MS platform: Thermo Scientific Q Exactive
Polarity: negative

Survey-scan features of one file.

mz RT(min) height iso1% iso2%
200.986 1.34 1.9e5 - -
159.030 1.34 1.8e5 - -
131.035 1.34 1.3e5 - -
115.921 1.34 1.2e5 - -
239.033 1.34 1.1e5 - -
142.917 1.34 9.8e4 - -
178.051 1.34 9.1e4 - -
172.040 1.34 8.6e4 - -
204.971 1.34 8.0e4 - -
216.106 1.34 7.3e4 - -
182.046 1.34 6.9e4 - -
842.582 1.34 5.8e4 - -
116.935 1.35 3.4e5 - -
100.004 1.35 1.8e5 - -
135.971 1.35 1.3e5 - -
166.014 1.35 1.0e5 - -
202.026 1.35 8.8e4 - -
119.077 1.35 6.9e4 - -
152.035 1.35 6.7e4 - -
108.022 1.35 6.7e4 - -
174.987 1.35 6.0e4 - -
139.015 1.35 5.2e4 - -
314.975 1.36 1.2e5 - -
150.056 1.36 1.2e5 - -
92.034 1.36 1.0e5 - -
129.870 1.36 5.9e4 - -
165.056 1.36 3.9e4 - -
119.947 1.37 2.5e5 - -
514.284 1.37 1.1e5 - -
243.992 1.37 1.1e5 - -
121.944 1.37 7.7e4 - -
76.012 1.37 7.5e4 - -
84.009 1.37 7.0e4 - -
193.108 1.37 6.8e4 - -
215.010 1.37 5.9e4 - -
189.008 1.37 5.1e4 - -
228.160 1.37 4.8e4 - -
427.169 1.38 2.4e5 22 37
183.005 1.38 1.6e5 - -
182.009 1.38 9.8e4 - -
187.861 1.38 8.2e4 - -
141.030 1.38 6.8e4 - -
865.578 1.38 5.1e4 - -
125.043 1.38 4.5e4 - -
221.852 1.39 1.7e5 - -
191.857 1.39 1.6e5 - -
145.865 1.39 1.0e5 - -
268.801 1.39 8.5e4 - -
124.905 1.39 8.4e4 - -
270.798 1.39 8.4e4 - -
866.591 1.39 7.1e4 - -
139.998 1.39 6.7e4 - -
195.851 1.39 5.7e4 - -
74.024 1.39 5.6e4 - -
181.014 1.39 5.3e4 - -
816.575 1.40 1.2e5 57 -
123.858 1.40 1.1e5 - -
175.826 1.40 5.0e4 - -
85.974 1.40 3.8e4 - -
176.836 1.41 3.7e5 - -
203.799 1.41 3.6e5 - -
154.869 1.41 3.5e5 - -
157.863 1.41 3.2e5 - -
134.815 1.41 1.3e5 - -
132.819 1.41 1.2e5 - -
208.845 1.41 5.4e4 - -
177.837 1.41 4.8e4 - -
201.710 1.41 4.2e4 - -
173.829 1.42 3.3e5 - -
156.866 1.42 2.3e5 - -
868.607 1.42 8.1e4 61 -
158.863 1.42 5.5e4 - -
443.164 1.42 5.2e4 - -
223.849 1.42 5.1e4 - -
154.881 1.42 4.4e4 - -
201.894 1.42 4.1e4 - -
212.927 1.42 3.7e4 - -
173.842 1.43 1.5e5 - -
175.840 1.43 1.3e5 - -
179.842 1.43 7.7e4 - -
209.949 1.43 7.6e4 - -
170.848 1.43 6.5e4 - -
129.870 1.43 6.5e4 - -
220.814 1.43 4.5e4 - -
263.113 1.43 3.3e4 - -
151.874 1.43 1.6e5 - -
219.855 1.43 1.5e5 - -
210.931 1.43 1.4e5 - -
138.890 1.43 8.1e4 - -
162.773 1.43 7.2e4 - -
319.056 1.43 6.1e4 - -
178.859 1.43 5.9e4 - -
250.048 1.43 4.8e4 - -
177.860 1.43 4.7e4 - -
162.982 1.43 3.6e4 - -
192.959 1.44 3.3e5 - -
192.049 1.44 1.9e5 - -
155.911 1.44 1.5e5 - -
182.930 1.44 1.4e5 - -
194.956 1.44 1.2e5 - -
168.914 1.44 1.1e5 - -
180.860 1.44 9.1e4 - -
151.061 1.44 6.8e4 - -
210.842 1.44 6.0e4 - -
97.965 1.44 5.9e4 - -
305.160 1.44 5.5e4 - -
188.035 1.44 4.8e4 - -
176.981 1.44 4.3e4 - -
246.913 1.44 4.2e4 - -
239.013 1.44 3.4e4 - -
248.973 1.45 1.1e5 - -
150.887 1.45 1.1e5 - -
369.068 1.45 8.1e4 - -
162.906 1.45 7.7e4 - -
170.911 1.45 7.1e4 - -
97.000 1.45 6.8e4 - -
130.889 1.45 6.3e4 - -
214.988 1.45 5.8e4 - -
162.775 1.45 5.0e4 - -
217.072 1.45 4.5e4 - -
162.908 1.45 3.8e4 - -
317.059 1.45 3.6e4 - -
170.832 1.45 3.4e4 - -
225.026 1.46 3.3e5 - -
157.908 1.46 8.3e4 - -
148.864 1.46 5.0e4 - -
132.057 1.46 4.5e4 - -
185.154 1.46 4.4e4 - -
88.015 1.46 4.3e4 - -
212.927 1.46 3.5e4 - -
228.160 1.46 3.4e4 - -
252.941 1.47 7.5e4 - -
129.871 1.47 7.3e4 - -
173.004 1.47 6.7e4 - -
96.939 1.47 6.4e4 - -
170.829 1.47 6.3e4 - -
173.968 1.47 5.5e4 - -
86.025 1.47 5.3e4 - -
105.961 1.47 5.1e4 - -
130.996 1.48 2.2e5 - -
144.870 1.48 1.4e5 - -
227.023 1.48 1.0e5 - -
117.976 1.48 4.6e4 - -
140.072 1.48 4.4e4 - -
139.040 1.48 3.8e4 - -
152.884 1.49 1.1e5 - -
146.867 1.50 1.4e5 - -
134.815 1.50 5.9e4 - -
171.020 1.50 4.2e4 - -
96.939 1.50 4.0e4 - -
128.999 1.51 3.0e5 - -
198.954 1.51 1.4e5 - -
818.527 1.51 3.8e4 - -
134.945 1.51 3.5e4 - -
132.954 1.52 3.4e4 - -
74.024 1.53 3.8e4 - -
141.071 1.54 3.3e5 - -
110.976 1.54 7.0e4 - -
158.871 1.54 6.8e4 - -
817.534 1.54 5.1e4 - -
123.946 1.54 4.1e4 - -
254.938 1.54 3.3e4 - -
140.994 1.55 1.4e5 - -
132.946 1.55 6.2e4 - -
197.958 1.55 4.7e4 - -
118.994 1.55 4.4e4 - -
102.028 1.55 3.3e4 - -
195.723 1.56 1.3e5 - -
139.998 1.56 7.5e4 - -
142.991 1.56 4.6e4 - -
147.066 1.56 4.0e4 - -
82.030 1.58 7.7e4 - -
134.916 1.58 5.9e4 - -
169.017 1.58 5.3e4 - -
149.061 1.58 4.1e4 - -
792.531 1.58 3.7e4 - -
130.944 1.58 3.5e4 - -
132.917 1.59 5.5e4 - -
134.916 1.59 4.6e4 - -
199.896 1.59 4.6e4 - -
816.531 1.60 1.0e5 - -
249.027 1.60 6.2e4 - -
160.907 1.60 5.9e4 - -
160.777 1.61 5.7e4 - -
241.012 1.61 3.8e4 - -
197.898 1.62 7.0e4 - -
160.868 1.63 4.5e4 - -
191.859 1.63 4.0e4 - -
131.014 1.65 7.4e4 - -
195.900 1.65 6.0e4 - -
218.993 1.67 4.0e4 - -
148.028 1.67 3.6e4 - -
130.017 1.68 5.5e4 - -
140.963 1.70 1.6e5 - -
162.773 1.73 3.8e4 - -
195.724 1.75 6.0e4 - -
160.777 1.75 4.5e4 - -
129.006 1.76 6.2e4 - -
208.991 1.79 3.4e4 - -
519.347 1.80 4.0e4 - -
